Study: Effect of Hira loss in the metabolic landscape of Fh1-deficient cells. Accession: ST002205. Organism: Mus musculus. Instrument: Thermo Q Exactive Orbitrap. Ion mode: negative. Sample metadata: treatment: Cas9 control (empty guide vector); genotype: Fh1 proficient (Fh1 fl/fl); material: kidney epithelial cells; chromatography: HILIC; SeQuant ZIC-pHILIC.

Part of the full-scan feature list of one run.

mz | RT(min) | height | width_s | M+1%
361.975 | 7.27 | 9.5e4 | 10 | -
251.946 | 7.29 | 2.5e5 | 22 | -
136.033 | 7.29 | 2.4e5 | 36 | -
259.921 | 7.29 | 1.1e5 | 21 | -
278.938 | 7.29 | 1.1e5 | 10 | -
200.952 | 7.29 | 8.8e4 | 19 | -
92.928 | 7.31 | 1.2e6 | 25 | -
75.009 | 7.31 | 7.9e5 | 15 | -
257.925 | 7.33 | 1.6e5 | 21 | -
199.954 | 7.33 | 1.4e5 | 22 | -
130.889 | 7.33 | 1.3e5 | 21 | -
128.892 | 7.35 | 1.0e5 | 22 | -
106.041 | 7.39 | 1.5e5 | 27 | -
83.025 | 7.39 | 1.1e5 | 21 | -
129.027 | 7.39 | 8.8e4 | 7 | -
195.078 | 7.43 | 1.1e5 | 32 | -
75.009 | 7.45 | 9.5e5 | 16 | 2
142.051 | 7.45 | 7.3e5 | 13 | 9
97.973 | 7.45 | 2.4e5 | 53 | -
101.061 | 7.47 | 9.9e5 | 8 | -
96.974 | 7.47 | 1.1e5 | 7 | -
167.006 | 7.52 | 1.7e5 | 5 | -
129.028 | 7.52 | 1.4e5 | 10 | -
286.881 | 7.52 | 8.6e4 | 27 | -
142.051 | 7.54 | 9.3e5 | 20 | -
286.049 | 7.54 | 2.4e5 | 13 | -
143.048 | 7.54 | 2.3e5 | 24 | -
87.009 | 7.56 | 8.0e5 | 38 | -
172.062 | 7.56 | 2.5e5 | 43 | -
102.020 | 7.58 | 7.5e5 | 12 | -
172.098 | 7.58 | 1.2e5 | 27 | -
210.078 | 7.58 | 1.2e5 | 8 | -
121.033 | 7.58 | 1.0e5 | 20 | -
171.026 | 7.58 | 9.9e4 | 10 | -
153.031 | 7.58 | 9.7e4 | 24 | -
182.046 | 7.58 | 8.9e4 | 7 | -
197.093 | 7.60 | 4.6e5 | 23 | -
219.054 | 7.60 | 4.4e5 | 22 | 13
184.086 | 7.60 | 2.4e5 | 19 | -
218.048 | 7.60 | 9.3e4 | 15 | -
218.104 | 7.62 | 2.5e5 | 25 | -
303.980 | 7.62 | 1.7e5 | 9 | -
250.977 | 7.62 | 1.6e5 | 8 | -
217.066 | 7.62 | 1.5e5 | 12 | -
168.067 | 7.62 | 1.4e5 | 24 | -
167.046 | 7.62 | 1.3e5 | 29 | -
123.949 | 7.62 | 9.6e4 | 5 | -
134.049 | 7.62 | 8.4e4 | 17 | -
74.940 | 7.62 | 8.3e4 | 13 | -
102.020 | 7.64 | 7.9e5 | 8 | -
195.977 | 7.64 | 4.8e5 | 9 | -
170.083 | 7.64 | 4.4e5 | 36 | -
142.973 | 7.64 | 3.7e5 | 9 | -
70.946 | 7.64 | 3.6e5 | 7 | -
140.976 | 7.64 | 3.5e5 | 9 | -
193.979 | 7.64 | 3.2e5 | 9 | -
72.943 | 7.64 | 3.2e5 | 19 | -
206.083 | 7.64 | 3.0e5 | 23 | -
169.029 | 7.64 | 3.0e5 | 14 | -
181.062 | 7.64 | 2.6e5 | 34 | -
87.973 | 7.64 | 2.2e5 | 10 | -
144.030 | 7.64 | 2.2e5 | 30 | -
197.973 | 7.64 | 2.1e5 | 17 | -
301.983 | 7.64 | 1.9e5 | 10 | -
89.970 | 7.64 | 1.8e5 | 7 | -
248.980 | 7.64 | 1.6e5 | 16 | -
246.983 | 7.64 | 1.3e5 | 9 | -
354.987 | 7.64 | 1.1e5 | 7 | -
144.039 | 7.64 | 1.1e5 | 19 | -
174.077 | 7.64 | 9.4e4 | 17 | -
88.004 | 7.66 | 1.0e6 | 19 | -
132.049 | 7.66 | 9.3e5 | 17 | -
115.004 | 7.66 | 6.7e5 | 16 | -
165.009 | 7.66 | 3.3e5 | 16 | -
132.030 | 7.66 | 3.1e5 | 21 | -
178.051 | 7.66 | 3.0e5 | 24 | -
164.012 | 7.66 | 2.3e5 | 14 | -
144.970 | 7.66 | 1.5e5 | 9 | -
96.967 | 7.66 | 1.4e5 | 17 | -
149.025 | 7.66 | 1.2e5 | 5 | -
71.013 | 7.66 | 1.1e5 | 10 | -
166.009 | 7.66 | 8.5e4 | 7 | -
146.046 | 7.68 | 9.5e5 | 20 | 5
147.030 | 7.68 | 6.7e5 | 27 | -
111.020 | 7.68 | 3.5e5 | 8 | -
197.022 | 7.68 | 3.0e5 | 36 | -
112.999 | 7.68 | 1.8e5 | 19 | -
156.031 | 7.68 | 1.3e5 | 24 | -
186.077 | 7.68 | 1.2e5 | 7 | -
190.072 | 7.68 | 8.9e4 | 10 | -
130.051 | 7.70 | 8.9e5 | 36 | -
144.067 | 7.70 | 7.8e5 | 29 | -
140.036 | 7.70 | 4.6e5 | 31 | -
187.098 | 7.70 | 2.4e5 | 29 | -
137.025 | 7.70 | 2.3e5 | 44 | -
112.986 | 7.70 | 2.3e5 | 12 | -
173.082 | 7.70 | 1.9e5 | 23 | -
100.041 | 7.70 | 1.3e5 | 8 | -
139.985 | 7.70 | 1.3e5 | 7 | -
216.963 | 7.70 | 1.3e5 | 7 | -
170.046 | 7.70 | 1.3e5 | 20 | -
199.020 | 7.70 | 1.2e5 | 29 | -
87.009 | 7.72 | 1.0e6 | 23 | -
152.036 | 7.72 | 5.1e5 | 36 | -
129.020 | 7.72 | 5.1e5 | 28 | -
145.051 | 7.72 | 4.2e5 | 35 | -
162.041 | 7.72 | 3.9e5 | 6 | -
206.072 | 7.72 | 3.9e5 | 22 | -
185.082 | 7.72 | 3.5e5 | 53 | -
198.078 | 7.72 | 2.2e5 | 30 | -
243.046 | 7.72 | 2.1e5 | 20 | -
306.014 | 7.72 | 1.9e5 | 7 | -
267.035 | 7.72 | 1.8e5 | 20 | -
209.935 | 7.72 | 1.7e5 | 7 | -
103.040 | 7.72 | 1.3e5 | 5 | -
85.004 | 7.72 | 1.3e5 | 28 | -
239.130 | 7.72 | 1.2e5 | 22 | -
131.072 | 7.72 | 9.9e4 | 7 | -
136.892 | 7.74 | 1.0e6 | 7 | -
135.895 | 7.74 | 4.4e5 | 7 | -
136.863 | 7.74 | 4.4e5 | 10 | -
290.089 | 7.74 | 4.0e5 | 6 | -
475.112 | 7.74 | 3.9e5 | 5 | -
219.035 | 7.74 | 3.3e5 | 17 | -
304.016 | 7.74 | 3.0e5 | 7 | -
247.041 | 7.74 | 2.7e5 | 22 | -
219.037 | 7.74 | 2.7e5 | 6 | -
137.892 | 7.74 | 2.1e5 | 7 | -
215.010 | 7.74 | 2.1e5 | 77 | -
132.900 | 7.74 | 1.9e5 | 9 | -
154.869 | 7.74 | 1.8e5 | 9 | -
474.115 | 7.74 | 1.8e5 | 8 | -
295.026 | 7.74 | 1.7e5 | 7 | -
561.203 | 7.74 | 1.7e5 | 7 | -
114.020 | 7.74 | 1.6e5 | 52 | -
123.020 | 7.74 | 1.3e5 | 43 | -
213.186 | 7.74 | 1.3e5 | 29 | -
515.105 | 7.74 | 1.2e5 | 6 | -
152.072 | 7.74 | 1.1e5 | 35 | -
218.048 | 7.74 | 1.1e5 | 5 | -
130.087 | 7.76 | 1.1e6 | 7 | -
154.037 | 7.76 | 5.8e5 | 28 | -
170.834 | 7.76 | 3.2e5 | 26 | -
163.062 | 7.76 | 3.1e5 | 34 | -
137.036 | 7.76 | 2.9e5 | 50 | -
110.025 | 7.76 | 2.7e5 | 71 | -
146.025 | 7.76 | 2.6e5 | 83 | -
154.088 | 7.76 | 2.0e5 | 56 | -
172.830 | 7.76 | 1.9e5 | 23 | -
457.146 | 7.76 | 1.7e5 | 8 | -
112.041 | 7.76 | 1.7e5 | 54 | -
309.101 | 7.76 | 1.7e5 | 12 | -
125.036 | 7.76 | 1.4e5 | 15 | -
224.078 | 7.76 | 1.3e5 | 13 | -
517.102 | 7.76 | 9.4e4 | 9 | -
127.026 | 7.76 | 8.4e4 | 7 | -
169.834 | 7.78 | 1.1e6 | 8 | -
167.837 | 7.78 | 1.0e6 | 8 | -
171.832 | 7.78 | 5.3e5 | 8 | -
139.052 | 7.78 | 4.5e5 | 45 | -
176.844 | 7.78 | 4.3e5 | 17 | -
197.808 | 7.78 | 2.2e5 | 7 | -
148.044 | 7.78 | 2.1e5 | 31 | -
355.107 | 7.78 | 2.0e5 | 9 | -
92.786 | 7.78 | 1.9e5 | 13 | -
256.237 | 7.78 | 1.6e5 | 41 | -
113.061 | 7.78 | 1.6e5 | 49 | -
102.038 | 7.78 | 1.6e5 | 34 | -
173.829 | 7.78 | 1.3e5 | 10 | -
195.811 | 7.78 | 1.3e5 | 6 | -
154.051 | 7.78 | 1.3e5 | 28 | -
199.805 | 7.78 | 1.2e5 | 5 | -
449.115 | 7.78 | 1.1e5 | 12 | -
171.103 | 7.79 | 2.6e5 | 60 | -
135.971 | 7.79 | 2.4e5 | 58 | -
124.122 | 7.79 | 2.1e5 | 36 | -
180.841 | 7.79 | 1.9e5 | 33 | -
227.202 | 7.79 | 1.6e5 | 63 | -
239.031 | 7.79 | 1.4e5 | 7 | -
99.022 | 7.79 | 1.0e5 | 43 | -
138.020 | 7.81 | 9.2e5 | 326 | -
262.996 | 7.81 | 7.7e5 | 22 | -
392.161 | 7.81 | 5.3e5 | 13 | -
164.072 | 7.81 | 5.2e5 | 39 | -
203.054 | 7.81 | 3.1e5 | 12 | -
141.020 | 7.81 | 2.3e5 | 28 | -
168.837 | 7.81 | 2.2e5 | 26 | -
116.080 | 7.81 | 2.2e5 | 121 | -
151.040 | 7.81 | 1.7e5 | 85 | -
78.919 | 7.81 | 1.6e5 | 7 | -
175.073 | 7.81 | 1.3e5 | 16 | -
178.841 | 7.81 | 1.3e5 | 28 | -
126.056 | 7.81 | 1.1e5 | 20 | -
224.013 | 7.81 | 9.8e4 | 9 | -
128.072 | 7.81 | 9.2e4 | 30 | -
166.045 | 7.81 | 8.9e4 | 51 | -
260.130 | 7.81 | 8.6e4 | 14 | -
131.091 | 7.81 | 8.4e4 | 39 | -
188.072 | 7.81 | 8.3e4 | 20 | -
126.020 | 7.81 | 8.3e4 | 10 | -
